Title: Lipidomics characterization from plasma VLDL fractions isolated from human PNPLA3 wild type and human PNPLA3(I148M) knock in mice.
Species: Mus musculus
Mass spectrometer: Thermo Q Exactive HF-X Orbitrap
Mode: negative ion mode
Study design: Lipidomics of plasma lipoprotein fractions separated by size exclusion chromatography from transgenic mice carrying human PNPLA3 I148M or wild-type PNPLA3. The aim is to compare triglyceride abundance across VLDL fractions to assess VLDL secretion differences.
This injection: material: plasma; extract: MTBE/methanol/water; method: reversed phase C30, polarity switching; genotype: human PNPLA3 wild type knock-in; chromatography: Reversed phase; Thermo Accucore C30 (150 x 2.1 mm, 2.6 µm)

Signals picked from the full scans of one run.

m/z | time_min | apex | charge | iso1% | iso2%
582.9087 | 11.27 | 7.9e4 | - | - | -
733.5511 | 11.29 | 1.7e5 | - | - | -
770.9599 | 11.29 | 6.6e4 | - | - | -
726.6451 | 11.30 | 9.7e4 | - | - | -
249.1197 | 11.30 | 9.4e4 | - | - | -
838.9477 | 11.30 | 7.7e4 | - | - | -
372.1273 | 11.32 | 8.0e4 | - | - | -
230.0415 | 11.33 | 7.3e4 | - | - | -
237.0757 | 11.35 | 7.9e4 | - | - | -
362.9413 | 11.36 | 8.1e4 | - | - | -
300.0819 | 11.36 | 7.5e4 | - | - | -
701.5845 | 11.36 | 7.4e4 | - | - | -
415.9245 | 11.36 | 6.9e4 | - | - | -
224.8190 | 11.38 | 1.2e5 | - | - | -
301.5259 | 11.38 | 6.8e4 | - | - | -
452.9233 | 11.39 | 1.4e5 | - | - | -
393.9438 | 11.39 | 5.8e4 | - | - | -
851.5644 | 11.41 | 1.5e5 | - | - | -
840.9468 | 11.41 | 7.7e4 | - | - | -
778.5697 | 11.41 | 6.5e4 | - | - | -
248.7295 | 11.42 | 1.0e5 | - | - | -
573.8915 | 11.42 | 6.9e4 | - | - | -
311.1690 | 11.44 | 7.7e4 | - | - | -
267.0678 | 11.45 | 1.1e5 | - | - | -
640.8092 | 11.45 | 6.5e4 | - | - | -
355.0872 | 11.47 | 5.8e4 | - | - | -
414.9847 | 11.47 | 5.7e4 | - | - | -
582.8816 | 11.47 | 5.7e4 | - | - | -
248.9493 | 11.50 | 2.1e5 | - | - | -
330.1118 | 11.51 | 1.3e5 | - | - | -
652.8287 | 11.51 | 9.5e4 | - | - | -
253.1445 | 11.52 | 5.8e4 | - | - | -
756.9453 | 11.54 | 6.9e4 | - | - | -
237.0756 | 11.54 | 6.0e4 | - | - | -
325.1843 | 11.54 | 5.9e4 | - | - | -
403.0931 | 11.55 | 9.9e4 | - | - | -
411.3850 | 11.55 | 5.3e4 | - | - | -
824.5457 | 11.57 | 1.7e5 | 1 | 65 | -
249.9640 | 11.57 | 1.2e5 | - | - | -
472.9356 | 11.57 | 6.7e4 | - | - | -
224.8146 | 11.58 | 1.5e5 | - | - | -
248.9325 | 11.58 | 7.4e4 | - | - | -
287.0985 | 11.60 | 7.0e4 | - | - | -
304.9142 | 11.60 | 5.9e4 | - | - | -
550.9449 | 11.61 | 7.6e4 | - | - | -
443.1513 | 11.63 | 8.2e4 | - | - | -
883.5346 | 11.66 | 1.1e5 | - | - | -
248.7293 | 11.66 | 1.1e5 | - | - | -
343.1239 | 11.66 | 1.1e5 | - | - | -
250.1590 | 11.66 | 1.0e5 | - | - | -
219.0983 | 11.66 | 7.9e4 | - | - | -
642.8071 | 11.66 | 7.3e4 | - | - | -
249.1176 | 11.67 | 1.1e5 | - | - | -
640.8100 | 11.67 | 9.5e4 | - | - | -
248.8263 | 11.67 | 8.9e4 | - | - | -
369.1027 | 11.67 | 6.1e4 | - | - | -
833.5190 | 11.69 | 8.3e4 | - | - | -
287.0694 | 11.69 | 7.3e4 | - | - | -
814.6011 | 11.70 | 7.9e4 | - | - | -
582.9093 | 11.70 | 6.3e4 | - | - | -
350.8678 | 11.73 | 1.8e5 | - | - | -
312.9111 | 11.73 | 1.3e5 | - | - | -
207.9309 | 11.73 | 1.1e5 | - | - | -
248.8309 | 11.73 | 1.1e5 | - | - | -
536.8639 | 11.73 | 9.0e4 | - | - | -
384.9484 | 11.75 | 8.9e4 | - | - | -
249.9638 | 11.76 | 1.1e5 | - | - | -
212.9648 | 11.76 | 5.6e4 | - | - | -
582.8813 | 11.77 | 9.2e4 | - | - | -
236.9297 | 11.77 | 6.5e4 | - | - | -
257.9394 | 11.79 | 1.3e5 | - | - | -
372.1272 | 11.79 | 7.0e4 | - | - | -
208.0725 | 11.80 | 8.8e4 | - | - | -
301.5257 | 11.82 | 6.4e4 | - | - | -
455.4102 | 11.82 | 4.9e4 | - | - | -
248.8267 | 11.83 | 1.0e5 | - | - | -
231.0480 | 11.83 | 5.1e4 | - | - | -
300.0817 | 11.85 | 7.3e4 | - | - | -
317.0964 | 11.85 | 6.0e4 | - | - | -
294.9537 | 11.88 | 8.6e4 | - | - | -
346.9972 | 11.88 | 7.6e4 | - | - | -
253.1447 | 11.88 | 5.8e4 | - | - | -
247.7961 | 11.91 | 9.8e4 | - | - | -
219.0984 | 11.91 | 7.9e4 | - | - | -
237.0756 | 11.91 | 7.4e4 | - | - | -
224.8182 | 11.92 | 1.5e5 | - | - | -
658.8205 | 11.94 | 8.7e4 | - | - | -
439.4163 | 11.94 | 6.0e4 | - | - | -
788.5456 | 11.97 | 1.0e5 | - | - | -
202.9177 | 11.97 | 7.1e4 | - | - | -
800.5467 | 11.98 | 2.3e5 | 1 | 51 | -
353.9547 | 12.00 | 8.5e4 | - | - | -
735.5820 | 12.00 | 5.4e4 | - | - | -
249.0139 | 12.01 | 1.3e5 | - | - | -
248.9279 | 12.01 | 1.2e5 | - | - | -
242.1764 | 12.01 | 9.3e4 | - | - | -
362.9416 | 12.01 | 6.3e4 | - | - | -
231.0483 | 12.01 | 5.9e4 | - | - | -
722.5888 | 12.02 | 6.5e4 | - | - | -
421.9422 | 12.02 | 5.7e4 | - | - | -
